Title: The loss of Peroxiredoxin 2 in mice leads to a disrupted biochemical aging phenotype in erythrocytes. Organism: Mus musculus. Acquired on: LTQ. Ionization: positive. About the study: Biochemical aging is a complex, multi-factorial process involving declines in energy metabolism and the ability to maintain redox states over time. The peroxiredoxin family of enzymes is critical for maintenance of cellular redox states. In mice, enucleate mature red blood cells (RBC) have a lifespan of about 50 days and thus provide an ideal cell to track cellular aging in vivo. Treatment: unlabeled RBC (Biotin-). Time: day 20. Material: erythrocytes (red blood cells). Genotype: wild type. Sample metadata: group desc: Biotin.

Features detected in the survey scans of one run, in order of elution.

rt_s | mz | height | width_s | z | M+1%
367 | 376.5 | 1.4e4 | 4 | - | -
367 | 942.8 | 1.3e4 | 3 | - | -
367 | 257.1 | 1.2e4 | 7 | - | -
368 | 207.8 | 8.0e4 | 13 | - | -
368 | 828.4 | 7.8e4 | 6 | - | -
368 | 681.5 | 4.7e4 | 3 | 1 | 46
368 | 896.5 | 4.5e4 | 4 | - | -
368 | 427.2 | 4.3e4 | 3 | - | -
368 | 399.3 | 4.0e4 | 14 | - | -
368 | 229.0 | 3.1e4 | 2 | - | -
368 | 447.3 | 2.9e4 | 5 | - | -
368 | 854.2 | 2.9e4 | 3 | - | -
368 | 384.4 | 2.7e4 | 8 | - | -
368 | 885.7 | 2.6e4 | 4 | - | -
368 | 320.4 | 2.6e4 | 4 | - | -
368 | 344.2 | 2.4e4 | 4 | - | -
368 | 517.4 | 2.3e4 | 6 | - | -
368 | 648.0 | 2.3e4 | 5 | - | -
368 | 461.6 | 2.2e4 | 4 | - | -
368 | 457.1 | 2.0e4 | 7 | - | -
368 | 132.2 | 2.0e4 | 3 | - | -
368 | 314.5 | 2.0e4 | 2 | - | -
368 | 448.3 | 2.0e4 | 4 | - | -
368 | 475.3 | 2.0e4 | 7 | - | -
368 | 158.2 | 1.9e4 | 4 | - | -
368 | 346.2 | 1.8e4 | 6 | - | -
368 | 916.3 | 1.6e4 | 5 | - | -
368 | 499.2 | 1.5e4 | 2 | - | -
368 | 370.3 | 1.4e4 | 8 | - | -
368 | 378.4 | 1.4e4 | 5 | - | -
368 | 146.3 | 1.3e4 | 4 | - | -
368 | 481.9 | 1.3e4 | 3 | - | -
368 | 869.4 | 1.2e4 | 3 | - | -
368 | 688.4 | 1.1e4 | 3 | - | -
368 | 200.1 | 6.9e4 | 10 | - | -
368 | 329.9 | 5.5e4 | 4 | - | -
368 | 218.2 | 3.7e4 | 5 | - | -
368 | 652.3 | 2.4e4 | 6 | - | -
368 | 847.9 | 2.3e4 | 3 | - | -
368 | 317.3 | 2.2e4 | 5 | - | -
368 | 884.8 | 2.1e4 | 2 | - | -
368 | 236.1 | 2.1e4 | 3 | - | -
368 | 321.1 | 2.1e4 | 4 | - | -
368 | 291.1 | 1.8e4 | 4 | - | -
368 | 258.1 | 1.6e4 | 4 | - | -
368 | 451.2 | 1.5e4 | 3 | - | -
368 | 340.6 | 1.5e4 | 4 | - | -
368 | 663.0 | 1.5e4 | 5 | - | -
368 | 228.1 | 1.3e4 | 6 | - | -
368 | 698.4 | 1.3e4 | 5 | - | -
368 | 621.4 | 1.3e4 | 8 | - | -
368 | 620.6 | 1.3e4 | 4 | - | -
368 | 464.4 | 1.2e4 | 5 | - | -
368 | 326.7 | 6.4e4 | 6 | - | -
368 | 526.0 | 5.9e4 | 3 | - | -
368 | 659.7 | 5.0e4 | 2 | - | -
368 | 774.5 | 4.7e4 | 4 | - | -
368 | 747.6 | 3.9e4 | 5 | - | -
368 | 160.4 | 2.9e4 | 8 | - | -
368 | 362.1 | 2.7e4 | 6 | - | -
368 | 322.6 | 2.6e4 | 5 | - | -
368 | 745.8 | 2.4e4 | 4 | - | -
368 | 666.3 | 2.1e4 | 1 | 1 | 63
368 | 872.1 | 2.1e4 | 3 | 1 | 65
368 | 901.9 | 1.9e4 | 6 | - | -
368 | 449.8 | 1.9e4 | 5 | - | -
368 | 446.5 | 1.8e4 | 3 | - | -
368 | 352.4 | 1.5e4 | 7 | - | -
368 | 540.2 | 1.3e4 | 5 | - | -
368 | 911.4 | 1.3e4 | 4 | - | -
368 | 578.4 | 1.2e4 | 5 | - | -
368 | 141.2 | 1.1e4 | 7 | - | -
369 | 330.7 | 6.2e4 | 7 | - | -
369 | 801.1 | 5.6e4 | 5 | - | -
369 | 839.6 | 5.4e4 | 2 | 1 | 37
369 | 637.6 | 5.0e4 | 3 | - | -
369 | 433.3 | 4.8e4 | 8 | - | -
369 | 752.3 | 4.7e4 | 5 | - | -
369 | 428.2 | 4.0e4 | 3 | - | -
369 | 836.0 | 3.6e4 | 4 | - | -
369 | 799.7 | 3.0e4 | 5 | - | -
369 | 489.6 | 3.0e4 | 5 | - | -
369 | 429.2 | 2.9e4 | 6 | - | -
369 | 490.3 | 2.5e4 | 5 | - | -
369 | 491.5 | 2.4e4 | 4 | - | -
369 | 864.0 | 2.3e4 | 6 | - | -
369 | 846.6 | 2.2e4 | 4 | - | -
369 | 874.7 | 2.2e4 | 4 | - | -
369 | 367.3 | 2.2e4 | 12 | - | -
369 | 272.2 | 1.9e4 | 4 | - | -
369 | 584.3 | 1.6e4 | 2 | - | -
369 | 238.1 | 1.3e4 | 4 | - | -
369 | 862.9 | 1.3e4 | 9 | - | -
369 | 830.6 | 5.5e4 | 8 | - | -
369 | 483.2 | 5.4e4 | 2 | - | -
369 | 336.5 | 4.7e4 | 7 | - | -
369 | 608.3 | 4.6e4 | 4 | - | -
369 | 526.3 | 3.4e4 | 3 | - | -
369 | 189.1 | 3.0e4 | 2 | - | -
369 | 637.2 | 2.8e4 | 2 | - | -
369 | 538.1 | 2.8e4 | 4 | - | -
369 | 843.7 | 2.8e4 | 5 | - | -
369 | 498.2 | 2.6e4 | 4 | - | -
369 | 361.5 | 2.4e4 | 4 | - | -
369 | 506.2 | 2.2e4 | 4 | - | -
369 | 502.5 | 2.1e4 | 5 | - | -
369 | 547.4 | 2.1e4 | 15 | - | -
369 | 317.9 | 2.0e4 | 8 | - | -
369 | 832.6 | 1.8e4 | 3 | - | -
369 | 874.3 | 1.8e4 | 4 | - | -
369 | 700.1 | 1.7e4 | 4 | - | -
369 | 730.6 | 1.6e4 | 4 | - | -
369 | 501.4 | 1.6e4 | 4 | - | -
369 | 858.8 | 1.5e4 | 6 | - | -
369 | 856.0 | 1.5e4 | 4 | - | -
369 | 879.3 | 1.5e4 | 3 | - | -
369 | 880.4 | 1.4e4 | 3 | - | -
369 | 683.4 | 1.3e4 | 2 | - | -
370 | 615.5 | 6.1e4 | 2 | - | -
370 | 746.5 | 5.6e4 | 3 | - | -
370 | 616.4 | 4.0e4 | 2 | - | -
370 | 479.3 | 3.4e4 | 4 | - | -
370 | 528.2 | 3.0e4 | 8 | - | -
370 | 775.5 | 3.0e4 | 3 | - | -
370 | 256.2 | 2.4e4 | 3 | - | -
370 | 319.0 | 2.2e4 | 4 | - | -
370 | 777.4 | 2.1e4 | 4 | - | -
370 | 345.0 | 1.9e4 | 6 | - | -
370 | 480.4 | 1.8e4 | 7 | - | -
370 | 607.0 | 1.7e4 | 5 | - | -
370 | 472.3 | 1.6e4 | 6 | - | -
370 | 263.1 | 1.6e4 | 2 | - | -
370 | 644.4 | 1.5e4 | 4 | - | -
370 | 242.1 | 1.4e4 | 5 | - | -
370 | 723.1 | 1.3e4 | 10 | - | -
370 | 459.5 | 1.3e4 | 8 | - | -
370 | 731.4 | 1.3e4 | 6 | - | -
370 | 115.2 | 1.2e4 | 4 | - | -
370 | 613.8 | 1.2e4 | 2 | - | -
370 | 471.2 | 1.1e4 | 6 | - | -
370 | 412.8 | 6.6e4 | 4 | - | -
370 | 593.4 | 4.3e4 | 2 | 1 | 46
370 | 312.4 | 3.8e4 | 2 | - | -
370 | 356.3 | 3.7e4 | 11 | - | -
370 | 802.6 | 3.4e4 | 10 | - | -
370 | 524.8 | 3.1e4 | 3 | - | -
370 | 875.6 | 2.6e4 | 4 | - | -
370 | 848.4 | 2.3e4 | 3 | 1 | 71
370 | 282.2 | 2.0e4 | 3 | - | -
370 | 439.0 | 1.9e4 | 5 | - | -
370 | 254.1 | 1.9e4 | 4 | - | -
370 | 247.2 | 1.8e4 | 4 | - | -
370 | 600.1 | 1.6e4 | 6 | - | -
370 | 372.2 | 1.6e4 | 2 | - | -
370 | 457.9 | 1.0e4 | 4 | - | -
370 | 304.5 | 6.2e4 | 5 | - | -
370 | 400.5 | 4.9e4 | 3 | - | -
370 | 402.6 | 4.8e4 | 5 | - | -
370 | 414.0 | 3.7e4 | 2 | - | -
370 | 404.7 | 3.3e4 | 3 | - | -
370 | 510.0 | 3.1e4 | 6 | - | -
370 | 794.7 | 3.0e4 | 2 | - | -
370 | 572.2 | 2.8e4 | 6 | - | -
370 | 508.1 | 2.8e4 | 3 | - | -
370 | 528.9 | 2.7e4 | 2 | - | -
370 | 455.1 | 2.6e4 | 2 | - | -
370 | 327.9 | 2.5e4 | 4 | - | -
370 | 554.9 | 2.4e4 | 2 | - | -
370 | 478.0 | 2.3e4 | 2 | - | -
370 | 470.2 | 2.2e4 | 7 | - | -
370 | 430.5 | 1.6e4 | 8 | - | -
370 | 853.3 | 1.4e4 | 4 | - | -
370 | 692.2 | 1.2e4 | 6 | - | -
371 | 436.3 | 4.0e4 | 4 | - | -
371 | 770.4 | 4.0e4 | 4 | - | -
371 | 304.8 | 3.9e4 | 6 | - | -
371 | 571.5 | 3.4e4 | 2 | - | -
371 | 414.4 | 3.3e4 | 4 | - | -
371 | 283.0 | 3.0e4 | 6 | - | -
371 | 393.2 | 3.0e4 | 2 | - | -
371 | 306.0 | 2.8e4 | 8 | - | -
371 | 510.4 | 2.7e4 | 5 | - | -
371 | 509.4 | 2.5e4 | 4 | - | -
371 | 332.1 | 2.2e4 | 4 | - | -
371 | 335.0 | 2.2e4 | 8 | - | -
371 | 386.4 | 2.1e4 | 8 | - | -
371 | 847.5 | 2.0e4 | 4 | - | -
371 | 733.4 | 1.6e4 | 6 | - | -
371 | 498.7 | 1.5e4 | 2 | - | -
371 | 625.4 | 1.1e4 | 2 | - | -
371 | 302.7 | 6.6e4 | 8 | - | -
371 | 183.1 | 4.0e4 | 3 | - | -
371 | 403.5 | 3.3e4 | 4 | - | -
371 | 489.3 | 3.1e4 | 10 | - | -
371 | 495.0 | 2.6e4 | 3 | - | -
371 | 382.2 | 2.5e4 | 9 | - | -
371 | 554.0 | 2.3e4 | 3 | - | -
371 | 869.7 | 2.0e4 | 9 | - | -
371 | 264.0 | 1.9e4 | 5 | - | -
371 | 853.7 | 1.8e4 | 4 | - | -
